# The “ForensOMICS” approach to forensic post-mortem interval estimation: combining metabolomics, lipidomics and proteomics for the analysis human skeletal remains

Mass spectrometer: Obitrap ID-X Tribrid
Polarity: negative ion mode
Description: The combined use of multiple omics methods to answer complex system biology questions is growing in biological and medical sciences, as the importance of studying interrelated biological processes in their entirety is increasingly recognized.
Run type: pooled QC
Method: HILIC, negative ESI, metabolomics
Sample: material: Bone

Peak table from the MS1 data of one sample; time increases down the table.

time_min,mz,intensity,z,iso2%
6.66,971.694,5.8e4,-,-
6.66,702.542,5.5e4,-,-
6.67,767.601,7.3e4,-,-
6.68,1009.750,1.8e5,1,24
6.68,781.580,1.8e5,1,-
6.68,803.601,9.2e4,-,-
6.69,775.530,4.8e4,-,-
6.71,445.258,1.0e5,-,-
6.73,688.490,2.6e5,1,13
6.73,807.596,1.5e5,1,-
6.73,779.564,6.6e4,-,-
6.73,706.596,5.2e4,1,-
6.73,773.376,4.9e4,-,-
6.73,367.356,4.7e4,-,-
6.74,967.739,1.6e5,-,-
6.74,997.713,1.6e5,1,-
6.74,833.612,1.1e5,1,-
6.74,525.292,9.1e4,1,-
6.74,780.566,6.9e4,-,-
6.74,829.616,6.4e4,1,-
6.74,696.504,5.6e4,-,-
6.74,660.529,4.9e4,1,-
6.74,627.458,4.8e4,1,-
6.75,870.544,1.7e5,1,17
6.75,938.531,6.6e4,1,-
6.77,605.476,1.6e5,-,-
6.77,908.629,7.5e4,-,-
6.77,567.454,4.8e4,-,-
6.77,612.529,4.6e4,-,-
6.78,595.540,1.4e5,1,-
6.78,714.504,1.1e5,1,-
6.78,725.603,9.2e4,1,-
6.78,598.503,8.0e4,1,-
6.78,581.524,6.4e4,1,-
6.78,761.531,4.8e4,-,-
6.79,791.601,2.4e5,1,-
6.79,573.473,1.0e5,-,-
6.79,824.630,9.3e4,-,-
6.80,593.488,2.0e5,1,-
6.80,849.642,1.7e5,-,-
